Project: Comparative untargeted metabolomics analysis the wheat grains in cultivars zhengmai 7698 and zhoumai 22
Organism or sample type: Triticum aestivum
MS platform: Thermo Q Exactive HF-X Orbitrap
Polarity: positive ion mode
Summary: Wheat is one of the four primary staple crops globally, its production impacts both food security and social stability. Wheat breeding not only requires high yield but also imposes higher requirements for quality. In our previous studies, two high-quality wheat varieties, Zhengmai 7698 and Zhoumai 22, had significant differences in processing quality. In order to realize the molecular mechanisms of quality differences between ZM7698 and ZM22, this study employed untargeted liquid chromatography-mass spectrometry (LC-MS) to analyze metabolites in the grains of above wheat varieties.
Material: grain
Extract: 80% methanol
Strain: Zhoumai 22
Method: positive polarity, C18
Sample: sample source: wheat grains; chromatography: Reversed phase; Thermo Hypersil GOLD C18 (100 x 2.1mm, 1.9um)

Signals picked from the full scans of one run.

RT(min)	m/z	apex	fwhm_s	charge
5.88	695.2309	7.3e6	5	1
5.88	193.1198	7.2e6	4	-
5.88	417.2838	7.2e6	2	-
5.88	175.0966	4.9e6	3	-
5.89	563.3401	6.0e6	7	1
5.89	277.1411	5.3e6	28	-
5.90	397.1833	1.4e7	5	1
5.90	365.1935	1.2e7	20	-
5.90	793.3824	9.7e6	9	1
5.90	267.1567	7.5e6	27	-
5.90	287.1253	6.2e6	4	-
5.90	251.1618	6.1e6	6	-
5.91	293.1360	4.1e6	40	-
5.91	213.1096	4.1e6	6	-
5.92	471.1627	1.1e7	5	1
5.92	238.1414	1.0e7	5	-
5.92	197.1147	9.5e6	5	-
5.92	215.1254	7.5e6	6	-
5.92	324.1511	4.5e6	5	-
5.92	665.2204	4.4e6	5	1
5.93	437.2990	1.4e7	21	1
5.93	195.0655	6.9e6	4	-
5.93	707.3821	6.7e6	9	1
5.93	653.3118	6.5e6	8	1
5.93	326.1935	4.0e6	4	-
5.94	377.2797	2.9e7	5	1
5.94	301.1046	2.2e7	5	1
5.94	411.2355	1.9e7	29	-
5.94	254.1726	1.4e7	4	1
5.94	271.1692	4.9e6	6	-
5.95	325.2737	1.8e7	7	1
5.95	323.2580	1.5e7	9	1
5.95	195.0869	1.1e7	10	-
5.95	223.0941	9.0e6	5	-
5.95	125.0962	7.4e6	5	-
5.95	163.0605	7.0e6	10	-
5.95	443.2622	6.8e6	11	1
5.95	371.0468	4.7e6	4	-
5.96	305.2475	1.7e7	14	1
5.96	189.0374	7.0e6	10	-
5.97	163.0755	8.5e6	4	-
5.97	185.0574	7.4e6	4	-
5.97	412.2391	4.1e6	28	-
5.97	555.2777	4.0e6	27	-
5.97	145.0648	3.8e6	4	-
5.98	423.2353	1.3e7	21	1
5.98	331.1880	1.1e7	7	1
5.98	733.3641	6.2e6	8	1
5.98	224.1622	5.6e6	4	-
5.98	451.3048	5.1e6	9	-
5.98	203.0529	5.0e6	16	-
5.98	299.1100	4.7e6	4	-
5.98	485.3102	3.7e6	18	-
5.99	689.3714	2.3e7	9	1
5.99	541.2982	2.1e7	21	1
5.99	237.1098	1.2e7	4	-
5.99	281.1724	9.1e6	14	1
5.99	467.2996	8.9e6	9	1
5.99	331.2087	6.6e6	5	-
6.00	421.2196	9.1e6	14	1
6.00	469.3159	4.6e6	10	-
6.01	457.2674	6.7e6	5	1
6.02	687.3560	2.4e7	10	1
6.02	455.3097	4.8e6	9	-
6.03	439.3143	2.0e7	5	1
6.03	347.2304	1.7e7	4	1
6.03	417.3322	1.4e7	5	1
6.03	136.0215	6.2e6	5	-
6.03	231.1356	5.0e6	6	-
6.03	303.2319	4.6e6	43	-
6.04	369.2248	1.4e7	8	1
6.04	225.1097	1.0e7	5	-
6.04	191.1042	9.6e6	4	-
6.04	221.1148	8.4e6	5	-
6.04	123.1170	4.0e6	35	-
6.04	415.2445	3.9e6	7	-
6.05	557.3312	1.1e7	6	1
6.05	637.3169	8.2e6	5	1
6.05	461.1782	5.0e6	8	1
6.06	331.1152	1.8e7	5	1
6.06	307.2631	1.4e7	26	1
6.06	377.2299	1.3e7	12	1
6.06	635.3014	5.7e6	5	1
6.06	313.1620	5.3e6	5	-
6.06	391.2090	3.8e6	41	-
6.07	627.2986	7.4e6	19	1
6.07	393.1885	5.8e6	5	-
6.07	341.0997	5.0e6	4	-
6.07	337.2371	4.8e6	39	-
6.08	325.1047	1.6e7	5	1
6.08	207.1355	5.4e6	6	-
6.08	477.2097	4.4e6	8	-
6.08	369.1310	4.0e6	4	-
6.09	291.2682	1.5e7	8	1
6.09	289.2526	1.2e7	19	1
6.09	350.2536	6.9e6	5	-
6.09	279.1568	4.8e6	39	-
6.09	365.2304	4.5e6	27	-
6.09	374.2304	4.4e6	6	-
6.10	347.1466	1.6e7	4	1
6.10	315.1203	6.9e6	4	-
6.10	396.2720	5.1e6	6	-
6.10	459.2839	4.8e6	8	-
6.10	510.2676	4.7e6	5	-
6.10	267.1214	4.2e6	5	-
6.11	429.2172	2.9e7	4	1
6.11	363.1778	2.6e7	5	1
6.11	252.1571	2.3e7	4	1
6.11	757.3616	1.9e7	7	1
6.11	212.1647	3.8e6	4	-
6.11	323.1832	3.8e6	45	-
6.12	195.0993	1.2e7	4	-
6.12	396.2440	1.0e7	21	-
6.12	352.2458	9.3e6	7	1
6.12	139.1117	8.6e6	5	-
6.12	442.3680	7.8e6	7	1
6.12	231.0629	4.6e6	4	-
6.12	523.2876	4.2e6	10	1
6.13	349.1985	2.9e7	21	1
6.13	381.3111	1.6e7	5	1
6.13	358.2277	8.2e6	4	1
6.13	403.2931	7.5e6	5	1
6.13	351.1779	6.0e6	6	-
6.13	391.2453	4.5e6	14	-
6.14	236.0717	1.5e7	4	1
6.14	214.1803	5.2e6	4	-
6.14	214.0898	4.9e6	4	-
6.15	347.1828	1.9e7	15	1
6.15	237.1098	8.9e6	7	-
6.16	339.1203	2.0e7	5	1
6.16	419.2041	7.1e6	5	-
6.16	439.0999	4.3e6	4	-
6.17	181.1225	2.5e7	4	1
6.17	415.2558	2.3e7	4	1
6.17	671.3610	1.2e7	8	1
6.17	246.2428	1.2e7	4	1
6.17	264.2323	9.1e6	4	1
6.17	238.1778	5.5e6	5	-
6.17	151.0754	5.2e6	5	-
6.18	399.2615	2.2e7	4	1
6.18	389.2511	8.5e6	5	1
6.18	421.3040	7.5e6	14	1
6.18	399.3216	5.8e6	18	1
6.19	235.1305	1.2e7	5	1
6.19	372.2435	1.2e7	5	1
6.19	439.3282	4.5e6	4	-
6.19	257.1124	4.4e6	4	-
6.19	447.2849	3.7e6	8	-
6.19	210.1830	3.7e6	4	-
6.20	525.1005	7.9e6	5	1
6.20	195.1384	4.1e6	5	-
6.20	361.1618	3.8e6	6	-
6.21	401.3373	2.2e7	5	1
6.21	405.2247	2.2e7	13	1
6.21	403.2091	1.0e7	8	1
6.21	193.1198	3.9e6	14	-
6.22	209.1149	1.3e7	5	1
6.22	177.0884	1.0e7	4	-
6.22	373.1966	7.7e6	12	1
6.22	155.1066	4.7e6	5	-
6.23	369.2248	1.3e7	5	1
6.23	367.1794	4.9e6	8	-
6.24	239.1254	2.6e7	4	1
6.24	539.2824	5.6e6	15	1
6.24	321.1672	5.5e6	9	-
6.24	461.2991	4.6e6	7	1
6.24	261.1079	4.2e6	5	-
6.24	558.2480	4.0e6	4	1
6.25	437.2158	1.4e7	4	1
6.25	270.1464	1.0e7	4	1
6.25	339.2527	4.8e6	31	-
6.25	419.2393	4.0e6	14	-
6.26	425.2509	2.3e7	17	1
6.26	183.1356	1.7e7	4	1
6.26	439.2313	5.1e6	5	-
6.26	117.0912	4.3e6	8	-
6.27	325.2737	2.1e7	5	1
6.27	445.2469	6.9e6	5	1
6.27	400.2762	5.8e6	8	-
6.28	255.1567	8.3e6	5	-
6.28	394.2781	5.1e6	5	-
6.29	323.2580	1.7e7	9	1
6.29	279.2319	7.9e6	5	-
6.29	297.2425	4.6e6	4	-
6.30	309.1307	5.3e6	4	-
6.30	192.1384	4.9e6	4	-
6.30	371.2102	4.7e6	4	-
6.30	214.1203	4.3e6	4	-
6.30	547.2855	4.1e6	9	-
6.30	549.3016	3.8e6	13	1
6.31	359.2691	1.5e7	13	1
6.31	305.1724	8.9e6	6	1
6.31	226.1802	8.1e6	4	-
6.31	233.1512	6.7e6	5	-
6.31	376.2458	5.5e6	5	-
6.31	341.2685	5.3e6	9	1
6.31	244.1908	4.5e6	4	-
6.32	399.2614	2.4e7	4	1
6.32	409.2195	1.7e7	5	1
6.32	348.2143	1.3e7	9	1
